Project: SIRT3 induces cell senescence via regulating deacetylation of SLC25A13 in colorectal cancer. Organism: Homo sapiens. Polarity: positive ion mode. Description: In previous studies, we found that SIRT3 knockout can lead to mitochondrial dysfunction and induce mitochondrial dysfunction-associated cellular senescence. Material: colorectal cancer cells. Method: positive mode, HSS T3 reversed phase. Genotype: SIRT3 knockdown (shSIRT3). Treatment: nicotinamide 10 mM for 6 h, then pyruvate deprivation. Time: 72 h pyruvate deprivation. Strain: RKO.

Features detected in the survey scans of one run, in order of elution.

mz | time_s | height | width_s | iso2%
140.070 | 280 | 6.7e5 | 19 | -
240.108 | 285 | 7.0e5 | 13 | -
154.049 | 288 | 3.9e5 | 120 | -
101.096 | 292 | 4.8e6 | 21 | -
141.958 | 292 | 3.6e6 | 75 | -
90.948 | 292 | 2.9e6 | 24 | -
113.963 | 293 | 2.4e6 | 76 | -
188.053 | 293 | 2.1e6 | 22 | -
118.942 | 293 | 1.2e6 | 48 | -
115.964 | 293 | 3.5e5 | 16 | -
167.069 | 294 | 1.1e6 | 12 | -
211.129 | 294 | 6.3e5 | 17 | -
331.136 | 294 | 1.6e6 | 7 | -
353.117 | 294 | 1.1e6 | 6 | -
204.027 | 294 | 4.1e5 | 22 | -
167.056 | 294 | 4.0e5 | 12 | -
149.045 | 295 | 3.6e5 | 10 | -
190.106 | 300 | 3.9e5 | 40 | -
192.086 | 302 | 8.3e5 | 13 | -
315.052 | 302 | 3.9e5 | 14 | -
164.056 | 302 | 4.4e5 | 13 | -
140.070 | 303 | 7.0e5 | 11 | -
129.065 | 304 | 4.7e5 | 134 | -
191.048 | 305 | 5.8e5 | 10 | -
342.071 | 305 | 5.2e5 | 10 | -
242.112 | 305 | 4.9e5 | 8 | -
126.066 | 306 | 1.3e6 | 13 | -
100.039 | 306 | 1.2e6 | 217 | -
104.107 | 308 | 3.1e6 | 3 | -
79.055 | 309 | 1.3e6 | 262 | -
258.053 | 310 | 1.5e6 | 10 | -
228.097 | 310 | 6.2e5 | 11 | -
276.063 | 310 | 4.9e5 | 8 | -
314.122 | 319 | 1.5e6 | 31 | -
88.023 | 319 | 4.1e5 | 25 | -
101.096 | 320 | 5.2e6 | 43 | -
87.081 | 320 | 2.8e6 | 91 | -
118.086 | 321 | 3.1e6 | 27 | -
140.070 | 322 | 7.4e5 | 27 | -
348.068 | 323 | 5.9e5 | 39 | -
115.075 | 323 | 5.2e5 | 11 | -
221.091 | 323 | 5.1e5 | 17 | -
90.948 | 325 | 2.8e6 | 33 | -
238.092 | 326 | 8.9e5 | 15 | -
79.018 | 330 | 5.5e5 | 85 | -
85.084 | 330 | 2.5e6 | 180 | -
125.961 | 331 | 1.4e6 | 206 | -
115.075 | 333 | 4.2e5 | 4 | -
113.059 | 336 | 8.7e5 | 167 | -
276.143 | 336 | 6.5e5 | 39 | -
294.153 | 338 | 2.2e6 | 40 | -
664.113 | 338 | 1.4e6 | 20 | -
333.562 | 338 | 3.7e5 | 19 | -
140.070 | 338 | 6.7e5 | 15 | -
295.094 | 338 | 3.7e5 | 18 | -
85.084 | 339 | 2.6e6 | 9 | -
153.955 | 339 | 1.6e6 | 210 | -
108.958 | 340 | 6.8e5 | 91 | -
115.075 | 340 | 5.2e5 | 9 | -
90.948 | 341 | 3.1e6 | 20 | -
135.080 | 341 | 5.6e5 | 296 | -
359.015 | 341 | 3.8e5 | 22 | -
297.081 | 343 | 4.4e5 | 31 | -
307.100 | 343 | 4.2e5 | 8 | -
101.096 | 344 | 5.2e6 | 4 | -
373.103 | 344 | 4.1e5 | 48 | -
180.101 | 344 | 3.6e5 | 19 | -
152.056 | 345 | 4.1e6 | 7 | -
127.111 | 345 | 7.2e5 | 258 | -
139.111 | 345 | 5.3e5 | 261 | -
90.948 | 347 | 2.9e6 | 10 | -
101.096 | 348 | 5.1e6 | 7 | -
223.987 | 349 | 7.9e5 | 5 | -
635.138 | 349 | 7.7e5 | 16 | -
219.173 | 349 | 4.5e5 | 249 | -
171.992 | 352 | 3.8e5 | 51 | -
118.086 | 353 | 3.0e6 | 11 | -
204.122 | 353 | 1.4e6 | 30 | -
84.960 | 355 | 7.3e5 | 195 | -
115.075 | 355 | 5.7e5 | 15 | -
158.117 | 355 | 4.2e5 | 40 | -
113.034 | 357 | 6.0e6 | 5 | -
216.086 | 357 | 1.1e6 | 16 | -
187.053 | 357 | 8.4e5 | 17 | -
315.079 | 357 | 7.3e5 | 27 | -
335.041 | 357 | 4.9e5 | 28 | -
112.050 | 357 | 1.5e6 | 7 | -
667.073 | 357 | 6.7e5 | 19 | -
155.106 | 357 | 4.7e5 | 254 | -
640.612 | 357 | 3.8e5 | 12 | -
102.091 | 358 | 4.5e6 | 131 | -
101.096 | 358 | 4.1e6 | 7 | -
99.044 | 358 | 2.0e6 | 12 | -
307.053 | 358 | 6.7e5 | 15 | -
307.260 | 358 | 4.8e5 | 4 | -
242.561 | 358 | 4.1e5 | 11 | -
123.080 | 358 | 3.6e5 | 113 | -
90.948 | 359 | 2.7e6 | 12 | -
306.908 | 359 | 7.2e5 | 12 | -
269.565 | 359 | 5.0e5 | 14 | -
264.143 | 360 | 5.5e6 | 38 | -
334.041 | 360 | 1.4e6 | 26 | -
153.059 | 360 | 1.2e6 | 11 | -
326.055 | 360 | 8.9e5 | 27 | -
333.537 | 361 | 1.9e6 | 19 | 5
311.542 | 361 | 1.0e6 | 20 | -
364.063 | 361 | 8.3e5 | 23 | -
76.770 | 361 | 8.1e5 | 14 | -
355.072 | 361 | 7.0e5 | 13 | -
364.115 | 361 | 5.9e5 | 15 | -
484.114 | 362 | 3.2e6 | 13 | 9
275.566 | 362 | 1.8e6 | 13 | -
339.055 | 362 | 9.6e5 | 12 | -
177.032 | 362 | 4.2e5 | 11 | -
307.096 | 363 | 2.0e6 | 9 | -
298.568 | 363 | 1.4e6 | 15 | -
639.612 | 363 | 1.0e6 | 13 | -
96.842 | 363 | 8.6e5 | 4 | -
538.125 | 363 | 6.6e5 | 10 | -
307.254 | 363 | 6.3e5 | 10 | -
188.127 | 363 | 5.4e5 | 13 | -
381.087 | 363 | 4.2e5 | 12 | -
617.154 | 363 | 3.7e5 | 6 | -
246.132 | 364 | 1.5e6 | 36 | -
306.903 | 364 | 5.1e5 | 7 | -
666.066 | 365 | 8.3e5 | 19 | -
76.040 | 365 | 7.1e5 | 4 | -
141.958 | 367 | 3.3e6 | 5 | -
298.113 | 367 | 1.2e6 | 13 | -
351.526 | 368 | 5.3e5 | 7 | -
166.072 | 368 | 4.2e5 | 13 | -
181.950 | 371 | 5.5e5 | 143 | -
84.045 | 372 | 5.8e6 | 7 | -
102.055 | 372 | 3.5e6 | 142 | -
118.086 | 372 | 3.3e6 | 120 | -
86.060 | 372 | 2.0e6 | 138 | -
90.948 | 373 | 3.0e6 | 20 | -
85.029 | 374 | 2.6e6 | 118 | -
100.112 | 374 | 4.6e5 | 14 | -
141.958 | 375 | 4.0e6 | 27 | -
172.096 | 377 | 7.0e5 | 30 | -
101.096 | 382 | 5.4e6 | 29 | -
251.063 | 382 | 5.1e5 | 16 | -
99.531 | 386 | 6.4e5 | 89 | -
135.945 | 389 | 2.6e6 | 213 | -
96.841 | 389 | 4.0e5 | 11 | -
158.961 | 394 | 4.1e6 | 121 | -
90.526 | 394 | 8.2e5 | 61 | -
141.958 | 397 | 3.7e6 | 13 | -
148.976 | 397 | 1.4e6 | 200 | -
115.039 | 397 | 5.9e6 | 14 | -
185.091 | 397 | 4.3e5 | 32 | -
152.050 | 400 | 3.5e5 | 11 | -
153.127 | 403 | 9.0e5 | 395 | -
153.040 | 403 | 6.0e5 | 18 | -
125.071 | 403 | 3.7e5 | 112 | -
285.094 | 404 | 3.5e5 | 12 | -
153.053 | 405 | 1.1e6 | 20 | -
220.063 | 406 | 4.2e5 | 24 | -
123.116 | 406 | 3.7e5 | 120 | -
112.050 | 406 | 3.9e6 | 9 | -
541.197 | 406 | 9.6e5 | 11 | -
140.070 | 406 | 6.7e5 | 79 | -
515.207 | 407 | 8.6e5 | 13 | -
331.282 | 408 | 3.9e5 | 116 | -
306.079 | 409 | 5.1e5 | 11 | -
177.991 | 409 | 4.8e5 | 115 | -
256.262 | 410 | 4.3e5 | 117 | -
112.050 | 412 | 4.9e6 | 9 | -
258.107 | 412 | 3.5e6 | 14 | -
89.940 | 413 | 5.7e5 | 121 | -
101.035 | 413 | 3.6e5 | 118 | -
101.096 | 414 | 5.9e6 | 34 | -
199.168 | 414 | 1.6e6 | 399 | -
117.091 | 414 | 1.1e6 | 246 | -
129.127 | 414 | 4.9e5 | 270 | -
175.976 | 415 | 4.4e5 | 115 | -
107.950 | 416 | 1.6e6 | 210 | -
115.075 | 416 | 5.0e5 | 13 | -
157.122 | 416 | 3.8e5 | 117 | -
170.064 | 421 | 2.1e6 | 13 | -
223.062 | 421 | 1.6e6 | 126 | -
130.966 | 422 | 1.1e6 | 110 | -
76.048 | 422 | 9.5e5 | 109 | -
171.992 | 422 | 4.3e5 | 114 | -
193.067 | 422 | 6.0e6 | 13 | -
201.064 | 422 | 3.3e6 | 15 | -
401.121 | 422 | 1.1e6 | 14 | -
385.127 | 423 | 2.7e6 | 13 | -
115.039 | 423 | 2.6e6 | 62 | -
192.059 | 423 | 6.8e5 | 16 | -
515.109 | 423 | 6.8e5 | 17 | -
359.105 | 424 | 4.6e5 | 15 | -
95.086 | 427 | 1.4e6 | 389 | -
141.958 | 429 | 4.6e6 | 73 | -
90.948 | 429 | 3.8e6 | 92 | -
159.968 | 429 | 3.3e6 | 181 | -
113.963 | 429 | 3.2e6 | 132 | -
114.066 | 429 | 3.1e6 | 536 | -
200.971 | 429 | 1.2e6 | 4 | -
223.987 | 429 | 9.6e5 | 5 | -
131.974 | 429 | 7.5e5 | 114 | -
115.075 | 430 | 4.6e5 | 5 | -
115.964 | 431 | 3.5e5 | 85 | -
99.044 | 432 | 2.6e6 | 120 | -
117.054 | 432 | 1.5e6 | 78 | -
81.034 | 432 | 1.2e6 | 42 | -
229.081 | 432 | 6.0e5 | 19 | -
109.101 | 433 | 1.3e6 | 395 | -
221.152 | 433 | 6.9e5 | 348 | -
140.070 | 433 | 6.1e5 | 6 | -
327.997 | 433 | 4.6e5 | 15 | -
188.127 | 435 | 5.7e5 | 27 | -
196.118 | 435 | 4.0e5 | 14 | -
151.061 | 436 | 5.4e6 | 23 | -
251.062 | 436 | 3.2e6 | 16 | -
239.101 | 437 | 4.3e5 | 15 | -
121.122 | 439 | 1.2e6 | 265 | -
204.122 | 439 | 1.2e6 | 44 | -
103.039 | 440 | 2.5e6 | 125 | -
136.021 | 440 | 1.3e6 | 388 | -
140.070 | 440 | 6.1e5 | 19 | -
115.075 | 440 | 5.3e5 | 9 | -
196.002 | 440 | 3.8e5 | 112 | -
278.085 | 441 | 5.7e5 | 26 | -
173.043 | 441 | 5.2e5 | 12 | -
244.080 | 442 | 1.2e6 | 24 | -
186.980 | 442 | 1.1e6 | 91 | -
115.075 | 443 | 5.4e5 | 25 | -
113.096 | 443 | 4.1e5 | 117 | -
116.115 | 445 | 1.1e6 | 260 | -
91.057 | 445 | 1.0e6 | 272 | -
445.118 | 445 | 4.3e5 | 268 | -
114.956 | 445 | 3.7e5 | 70 | -
184.985 | 446 | 2.5e6 | 161 | -
161.969 | 446 | 6.5e5 | 102 | -
118.967 | 446 | 5.8e5 | 113 | -
143.958 | 446 | 5.1e5 | 89 | -
115.036 | 447 | 5.9e5 | 23 | -
116.107 | 448 | 7.2e5 | 258 | -
103.112 | 448 | 4.2e5 | 61 | -
104.107 | 449 | 4.9e6 | 23 | -
116.972 | 450 | 1.3e6 | 113 | -
113.059 | 450 | 7.3e5 | 19 | -
371.099 | 451 | 8.1e5 | 296 | -
137.070 | 451 | 7.3e5 | 14 | -
87.081 | 452 | 3.5e6 | 118 | -
137.132 | 452 | 3.3e6 | 125 | -
85.065 | 452 | 1.8e6 | 117 | -
103.075 | 452 | 1.8e6 | 223 | -
83.086 | 452 | 9.1e5 | 316 | -
91.039 | 452 | 8.9e5 | 201 | -
297.081 | 452 | 5.6e5 | 89 | -
265.110 | 454 | 8.3e5 | 20 | -
98.984 | 459 | 3.7e6 | 34 | -
101.060 | 459 | 1.7e6 | 387 | -
84.045 | 460 | 6.0e6 | 116 | -
132.076 | 460 | 2.8e6 | 12 | -
140.070 | 460 | 7.0e5 | 12 | -
343.092 | 461 | 3.7e5 | 20 | -
182.561 | 462 | 4.6e5 | 13 | -
265.251 | 462 | 3.8e5 | 255 | -
380.110 | 464 | 3.8e6 | 24 | 6
160.075 | 464 | 9.7e5 | 13 | -
413.085 | 465 | 3.3e6 | 42 | -
119.085 | 465 | 6.5e5 | 257 | -
114.073 | 466 | 1.7e6 | 131 | -
160.107 | 469 | 2.3e6 | 24 | -
124.039 | 469 | 2.0e6 | 143 | -
93.070 | 470 | 6.2e5 | 298 | -
143.081 | 470 | 5.8e5 | 31 | -
115.075 | 470 | 4.8e5 | 5 | -
413.587 | 471 | 1.1e6 | 34 | -
102.091 | 472 | 5.0e6 | 126 | -
201.007 | 472 | 2.0e6 | 108 | -
158.961 | 473 | 4.7e6 | 85 | -
97.101 | 473 | 9.7e5 | 264 | -
142.097 | 473 | 9.2e5 | 17 | -
83.049 | 474 | 7.1e5 | 297 | -
219.018 | 474 | 5.7e5 | 113 | -
427.376 | 474 | 5.0e5 | 116 | -
176.971 | 475 | 1.2e6 | 206 | -
163.939 | 475 | 1.1e6 | 28 | -
199.987 | 475 | 3.8e5 | 114 | -
76.040 | 476 | 7.4e5 | 115 | -
139.038 | 476 | 6.3e5 | 20 | -
113.059 | 477 | 6.9e5 | 23 | -
128.950 | 478 | 2.6e6 | 115 | -
146.961 | 478 | 8.2e5 | 200 | -
148.060 | 478 | 7.3e5 | 41 | -
608.085 | 478 | 6.9e5 | 4 | -
134.026 | 478 | 5.0e5 | 9 | -
186.955 | 478 | 1.9e6 | 32 | -
111.117 | 478 | 1.1e6 | 300 | -
405.007 | 478 | 1.0e6 | 4 | -
223.987 | 478 | 6.8e5 | 35 | -
100.084 | 479 | 9.3e5 | 299 | -
115.075 | 479 | 4.8e5 | 11 | -
307.082 | 480 | 4.9e6 | 5 | -
343.092 | 480 | 1.7e6 | 4 | -
330.058 | 480 | 1.5e6 | 4 | -
389.084 | 480 | 7.0e5 | 5 | -
164.056 | 480 | 6.8e5 | 3 | -
414.085 | 480 | 5.6e5 | 4 | -
333.568 | 480 | 5.1e5 | 4 | -
110.035 | 481 | 5.4e6 | 4 | -
520.187 | 481 | 5.2e6 | 3 | -
238.083 | 481 | 4.7e6 | 3 | -
270.143 | 481 | 4.3e6 | 4 | -
246.563 | 481 | 4.2e6 | 3 | -
119.035 | 481 | 3.9e6 | 3 | -
400.144 | 481 | 3.4e6 | 3 | -
253.092 | 481 | 3.4e6 | 3 | -
388.107 | 481 | 3.1e6 | 4 | -
251.615 | 481 | 2.8e6 | 3 | -
222.111 | 481 | 2.7e6 | 4 | -
236.073 | 481 | 2.6e6 | 4 | -
731.280 | 481 | 2.5e6 | 4 | -
340.142 | 481 | 2.1e6 | 3 | -
253.571 | 481 | 2.0e6 | 3 | -
325.421 | 481 | 2.0e6 | 3 | -
362.100 | 481 | 2.0e6 | 3 | -
283.654 | 481 | 1.9e6 | 3 | -
364.115 | 481 | 1.7e6 | 4 | -
745.197 | 481 | 1.7e6 | 4 | -
389.165 | 481 | 1.6e6 | 4 | -
270.083 | 481 | 1.5e6 | 4 | -
601.242 | 481 | 1.5e6 | 5 | -
487.628 | 481 | 1.5e6 | 4 | -
128.045 | 481 | 1.4e6 | 6 | -
410.165 | 481 | 1.4e6 | 3 | -
302.093 | 481 | 1.4e6 | 3 | -
364.063 | 481 | 1.3e6 | 5 | -
612.123 | 481 | 1.2e6 | 3 | -
182.080 | 481 | 1.2e6 | 4 | -
278.611 | 481 | 1.1e6 | 4 | -
378.079 | 481 | 1.0e6 | 4 | -
399.185 | 481 | 9.8e5 | 3 | -
342.164 | 481 | 9.8e5 | 3 | -
825.162 | 481 | 9.3e5 | 3 | -
348.068 | 481 | 8.8e5 | 4 | -
271.138 | 481 | 8.6e5 | 3 | -
475.158 | 481 | 8.4e5 | 3 | -
181.084 | 481 | 8.4e5 | 6 | -
348.175 | 481 | 8.0e5 | 4 | -
601.743 | 481 | 4.8e5 | 4 | -
568.171 | 482 | 4.3e6 | 3 | -
384.087 | 482 | 3.5e6 | 4 | -
116.070 | 482 | 2.8e6 | 157 | -
371.602 | 482 | 2.7e6 | 4 | -
440.212 | 482 | 2.5e6 | 3 | -
355.092 | 482 | 2.5e6 | 6 | -
593.245 | 482 | 2.2e6 | 5 | -
262.164 | 482 | 2.1e6 | 3 | -
256.079 | 482 | 2.0e6 | 4 | -
264.143 | 482 | 1.6e6 | 4 | -
244.164 | 482 | 1.6e6 | 4 | -
238.092 | 482 | 1.6e6 | 5 | -
335.094 | 482 | 1.6e6 | 4 | -
86.097 | 482 | 1.6e6 | 12 | -
326.144 | 482 | 1.2e6 | 3 | -
291.153 | 482 | 1.1e6 | 3 | -
249.062 | 482 | 1.1e6 | 4 | -
139.086 | 482 | 1.1e6 | 8 | -
108.081 | 482 | 1.0e6 | 4 | -
217.154 | 482 | 1.0e6 | 3 | -
435.152 | 482 | 9.9e5 | 3 | -
213.122 | 482 | 9.7e5 | 12 | -
376.100 | 482 | 9.3e5 | 4 | -
466.110 | 482 | 9.0e5 | 3 | -
239.148 | 482 | 8.9e5 | 4 | -
334.159 | 482 | 7.6e5 | 3 | -
488.706 | 482 | 4.8e5 | 4 | -
141.065 | 482 | 3.9e5 | 9 | -
132.101 | 483 | 4.2e6 | 5 | -
566.192 | 483 | 3.1e6 | 3 | -
271.073 | 483 | 2.6e6 | 3 | -
241.073 | 483 | 2.2e6 | 3 | -
151.096 | 483 | 2.2e6 | 5 | -
556.152 | 483 | 2.1e6 | 3 | -
581.203 | 483 | 2.1e6 | 3 | -
667.166 | 483 | 2.0e6 | 4 | -
461.131 | 483 | 1.7e6 | 5 | -
433.136 | 483 | 1.6e6 | 3 | -
398.066 | 483 | 1.5e6 | 3 | -
220.063 | 483 | 1.3e6 | 3 | -
330.164 | 483 | 1.3e6 | 3 | -
215.138 | 483 | 1.3e6 | 4 | -
422.120 | 483 | 1.2e6 | 5 | -
150.077 | 483 | 1.1e6 | 4 | -
243.133 | 483 | 1.0e6 | 6 | -
350.601 | 483 | 8.1e5 | 3 | -
587.227 | 483 | 7.8e5 | 4 | -
253.117 | 483 | 7.3e5 | 4 | -
229.117 | 483 | 5.7e5 | 5 | -
172.060 | 484 | 5.2e6 | 3 | -
267.126 | 484 | 3.9e6 | 5 | -
144.047 | 484 | 3.6e6 | 3 | -
568.135 | 484 | 3.6e6 | 4 | -
138.091 | 484 | 3.4e6 | 3 | -
